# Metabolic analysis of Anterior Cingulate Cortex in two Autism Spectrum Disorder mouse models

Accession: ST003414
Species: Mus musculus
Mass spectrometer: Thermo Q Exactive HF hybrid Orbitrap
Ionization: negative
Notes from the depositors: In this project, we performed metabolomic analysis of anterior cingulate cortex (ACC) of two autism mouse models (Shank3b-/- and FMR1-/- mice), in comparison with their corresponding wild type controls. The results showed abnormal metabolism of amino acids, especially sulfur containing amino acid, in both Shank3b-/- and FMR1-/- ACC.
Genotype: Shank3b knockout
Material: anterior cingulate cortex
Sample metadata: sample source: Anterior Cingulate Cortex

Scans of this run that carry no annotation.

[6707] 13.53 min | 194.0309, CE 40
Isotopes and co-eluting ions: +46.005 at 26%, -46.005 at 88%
51.2122 65
59.0138 100
124.9367 67
160.1822 72
166.2542 66

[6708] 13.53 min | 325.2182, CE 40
54.9854 43
100.0697 44
116.9167 45
167.1478 42
281.2272 76
302.2776 94
302.3115 61
307.1397 100

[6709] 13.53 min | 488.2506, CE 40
225.0679 59
263.1591 47
302.2842 100
329.2486 55
388.0309 66

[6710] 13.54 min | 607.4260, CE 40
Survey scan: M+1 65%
59.0140 100
86.0987 27
99.0154 27
142.9237 24
258.1756 26
372.4570 28
527.9987 32
547.4006 44

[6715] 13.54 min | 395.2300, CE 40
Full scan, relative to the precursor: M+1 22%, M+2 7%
59.0140 100
85.0932 3
302.2889 5
335.2069 8

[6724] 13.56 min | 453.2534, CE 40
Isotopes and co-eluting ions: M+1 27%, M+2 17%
59.0141 22
262.0670 22
302.2978 100
370.3185 21

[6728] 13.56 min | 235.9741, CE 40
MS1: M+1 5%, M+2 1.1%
59.0140 100
191.9844 7
208.9510 3
235.9741 5

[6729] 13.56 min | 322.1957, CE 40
74.9907 3
76.9704 36
77.9700 8
94.9809 8
134.9945 2
150.9889 4
151.9894 4
152.9684 3
153.9682 3
288.1530 6
304.1841 41
305.1559 6
306.1631 8
322.1951 100

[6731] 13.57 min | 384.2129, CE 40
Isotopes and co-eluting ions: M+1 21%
59.0141 100
60.0175 12
89.0203 8
302.2777 12
316.7176 8

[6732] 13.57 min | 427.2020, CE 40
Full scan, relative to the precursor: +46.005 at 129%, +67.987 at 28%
124.9770 29
168.9632 78
182.9789 100
183.2002 26
300.0082 24
320.8565 32
376.1259 27
427.2046 39

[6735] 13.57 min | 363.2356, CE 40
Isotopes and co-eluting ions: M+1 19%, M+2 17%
61.0105 100
61.9641 10
68.9630 9
80.9655 16
196.0123 11
257.2287 34
301.2174 44
302.2784 18
363.2372 57

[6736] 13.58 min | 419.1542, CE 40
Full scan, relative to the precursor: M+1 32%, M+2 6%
99.9261 100
115.9211 52
116.9289 53
290.0267 7
302.2642 7
302.3006 25
308.0350 8
401.1428 24

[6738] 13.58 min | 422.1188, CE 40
75.9776 24
86.9839 24
149.1460 26
151.9846 27
249.7288 30
252.9219 27
289.1330 30
302.3063 71
407.4820 28
422.1197 100

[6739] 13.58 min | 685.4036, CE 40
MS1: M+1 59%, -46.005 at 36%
85.9539 55
87.9224 52
130.1730 60
172.1483 60
188.8788 61
198.8387 53
247.2375 52
302.3058 100
381.1613 89
391.7131 66
579.5191 58
648.2794 55

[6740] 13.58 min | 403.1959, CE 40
74.1778 32
76.9083 29
76.9702 36
98.1548 31
101.1499 41
321.1935 100

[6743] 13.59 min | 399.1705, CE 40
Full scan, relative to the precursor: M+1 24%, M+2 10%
154.9479 100
172.9584 7
381.1610 3
399.1709 10

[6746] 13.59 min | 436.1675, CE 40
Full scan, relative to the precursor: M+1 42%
59.0141 29
63.9612 23
151.1573 26
191.8089 23
286.2401 23
302.2878 100
325.0499 85
392.2679 26
402.7837 23

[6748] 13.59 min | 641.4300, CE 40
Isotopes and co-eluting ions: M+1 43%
56.0531 48
209.2014 61
302.2986 100
371.8608 52
528.3811 52

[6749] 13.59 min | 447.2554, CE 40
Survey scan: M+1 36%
51.0044 36
145.0290 100
186.9836 47
208.9761 45
225.0102 53
282.1356 44

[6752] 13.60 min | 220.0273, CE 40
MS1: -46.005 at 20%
55.0065 2
87.0062 2
88.0060 4
89.0024 7
117.9293 3
118.0733 2
119.9245 2
143.9246 3
192.9749 2
202.0173 3
202.8501 3
220.0273 100

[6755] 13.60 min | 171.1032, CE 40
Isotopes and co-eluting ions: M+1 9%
110.9109 7
171.1032 100

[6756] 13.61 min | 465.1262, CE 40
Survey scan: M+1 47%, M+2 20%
62.0406 24
88.0158 26
116.9292 97
251.9227 44
261.7434 26
421.1171 55
446.4388 25
465.1263 100

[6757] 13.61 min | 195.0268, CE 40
59.0140 74
62.9045 46
93.9320 39
131.0152 96
132.0132 100
155.0785 42
175.0226 59
176.0205 60
176.8943 70

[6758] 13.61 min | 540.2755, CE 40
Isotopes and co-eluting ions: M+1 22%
77.1055 47
78.9597 74
152.9969 56
302.2733 60
302.3065 82
540.2780 100

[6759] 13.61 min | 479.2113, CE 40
116.9295 59
302.2864 100
306.0056 48
479.2138 92

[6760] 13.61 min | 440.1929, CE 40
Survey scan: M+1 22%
84.0800 27
100.8920 26
116.9295 100
126.9305 68
129.9169 31
144.9417 55
200.9849 32
271.2439 31
271.2827 29
440.1901 53

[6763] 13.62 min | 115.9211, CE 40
99.9261 40
115.9210 100

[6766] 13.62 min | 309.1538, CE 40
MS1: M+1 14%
52.0666 7
67.9637 6
102.9249 6
168.8741 7
177.0157 8
183.0125 11
302.2943 9
309.1534 100

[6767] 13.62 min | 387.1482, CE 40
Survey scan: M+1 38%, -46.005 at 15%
54.0750 8
99.8909 9
116.9290 100
302.2841 10
343.1412 33
387.1475 48

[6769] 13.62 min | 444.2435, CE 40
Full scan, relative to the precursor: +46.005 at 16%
66.5030 18
67.2387 17
78.5968 16
142.9256 19
147.8441 20
444.2411 100

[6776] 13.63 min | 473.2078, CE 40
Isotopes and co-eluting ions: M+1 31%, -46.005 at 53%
177.1968 71
183.0134 77
272.2238 81
357.0391 100

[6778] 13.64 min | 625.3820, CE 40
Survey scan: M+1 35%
82.8744 12
129.9125 11
147.1165 12
274.8657 11
287.2461 11
302.2717 21
302.3073 25
308.0202 10
363.1503 34
379.8665 12
381.1590 100
395.2167 13
625.3747 30

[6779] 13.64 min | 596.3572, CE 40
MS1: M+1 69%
59.0140 37
81.9780 44
187.7939 40
210.0173 34
239.7367 38
263.8287 41
297.2424 74
306.9427 52
522.3198 100

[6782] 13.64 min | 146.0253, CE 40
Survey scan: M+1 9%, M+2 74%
79.3418 5
146.0250 100

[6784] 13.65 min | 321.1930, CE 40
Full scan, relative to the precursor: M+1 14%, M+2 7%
74.9910 3
76.9703 41
93.0019 2
94.9809 8
134.9943 4
136.9735 2
149.0097 2
150.9892 9
152.9684 3
287.1510 7
303.1822 40
304.1839 2
305.1615 7
321.1928 100

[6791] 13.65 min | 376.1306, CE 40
59.0140 76
88.0022 9
199.1715 100
200.1749 13
214.1563 8
270.7678 9
302.3011 22
376.1315 62

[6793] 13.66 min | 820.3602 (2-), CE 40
255.2308 21
256.2377 22
281.2483 25
282.2542 18
290.0892 100
308.2994 19
510.8698 17
674.8085 30
675.3179 21
746.5626 27
787.4848 18
790.8335 18
1059.5410 31
1350.6141 51

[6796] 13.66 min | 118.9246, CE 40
99.9260 2
101.9243 4
101.9309 1
102.9300 1
118.9246 100

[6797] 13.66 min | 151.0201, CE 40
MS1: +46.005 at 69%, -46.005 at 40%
55.0863 5
118.9003 7
126.0837 5
131.0142 100
132.0133 20
136.0165 14

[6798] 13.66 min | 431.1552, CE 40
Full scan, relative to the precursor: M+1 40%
75.0044 20
111.1197 22
116.9290 100
129.1193 24
142.9254 69
160.9360 71
169.9699 22
302.2729 28
302.3070 52
326.0906 22
343.1401 27
387.1478 28
431.1539 38

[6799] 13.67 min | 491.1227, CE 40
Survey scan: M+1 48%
264.2534 37
302.3075 100
460.9758 37
491.1208 70

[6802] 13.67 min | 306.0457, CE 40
57.0701 8
130.0179 24
131.0143 33
159.2043 9
174.0242 99
175.0212 87
178.0376 8
218.0308 11
244.0276 14
262.0397 16
288.0354 100
294.1917 9
306.0443 33

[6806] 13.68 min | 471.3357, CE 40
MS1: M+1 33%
70.9339 9
208.9769 27
210.9545 14
226.9867 58
282.2232 100
302.2820 14
381.1589 33
471.3349 64

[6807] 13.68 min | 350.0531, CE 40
97.0910 49
193.9632 49
201.7784 59
266.0812 54
293.6873 52
302.3022 100
344.7232 71

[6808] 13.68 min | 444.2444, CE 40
116.1052 15
165.0088 16
229.0703 17
302.2679 35
302.3061 42
444.2408 100

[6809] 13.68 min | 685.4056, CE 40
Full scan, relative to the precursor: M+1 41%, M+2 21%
138.9842 38
172.9465 40
224.0967 43
381.1603 100
428.2231 40
506.3510 44
625.3787 60

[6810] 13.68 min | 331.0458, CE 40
142.9254 100
313.0340 41
331.0470 45

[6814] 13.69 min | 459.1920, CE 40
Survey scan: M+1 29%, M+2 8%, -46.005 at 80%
154.9476 100
172.9580 26
209.1053 21
270.9224 22
302.2719 23
302.3054 34
358.0039 18
389.7618 21
399.1693 39

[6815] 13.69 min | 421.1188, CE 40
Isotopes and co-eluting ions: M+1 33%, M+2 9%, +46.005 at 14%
99.9261 8
178.9115 8
180.0005 5
203.1527 6
233.9113 9
234.9198 10
236.8623 12
237.8703 19
251.9223 21
261.9458 8
302.2816 11
302.3132 7
406.0962 12
421.1189 100

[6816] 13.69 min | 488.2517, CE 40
84.0097 35
131.0145 64
201.9051 36
209.1532 59
299.7668 40
302.2826 100
302.3210 49
304.0611 38
488.2508 83

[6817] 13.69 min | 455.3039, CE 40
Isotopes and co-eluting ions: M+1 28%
136.0858 23
266.2389 24
298.2182 77
302.2879 100
455.3031 85

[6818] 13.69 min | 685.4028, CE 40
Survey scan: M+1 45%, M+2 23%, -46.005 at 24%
160.8920 37
172.9807 32
381.1613 100
633.4094 33

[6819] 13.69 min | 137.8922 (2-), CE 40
53.0602 14
79.6156 16
80.2596 18
137.8923 100

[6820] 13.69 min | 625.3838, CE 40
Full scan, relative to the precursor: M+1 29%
85.0603 10
210.9565 13
219.7534 12
363.1494 26
381.1604 100
625.3777 21

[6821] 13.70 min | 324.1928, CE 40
52.9582 12
76.9702 19
77.9702 15
78.9677 18
142.9255 15
169.8091 15
288.1518 18
306.1605 100
324.1967 91

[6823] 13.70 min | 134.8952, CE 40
81.9217 1
99.9260 6
117.9194 1
120.9774 1
134.8950 100

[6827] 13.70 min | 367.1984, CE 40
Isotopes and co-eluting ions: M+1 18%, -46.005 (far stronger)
116.9292 86
259.9615 56
301.9920 48
302.2730 76
302.3116 100

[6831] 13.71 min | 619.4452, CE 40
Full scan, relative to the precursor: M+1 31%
138.0371 36
199.1066 36
297.2448 100
302.3030 68
357.7772 39
518.8521 40
568.3270 36
585.3743 36

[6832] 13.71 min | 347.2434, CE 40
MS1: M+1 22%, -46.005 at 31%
70.9247 56
88.0311 65
142.9252 100
279.2440 63

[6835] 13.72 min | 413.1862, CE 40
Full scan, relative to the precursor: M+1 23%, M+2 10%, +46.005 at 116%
154.9479 22
168.9635 100
186.9741 6
381.1598 5
413.1876 14
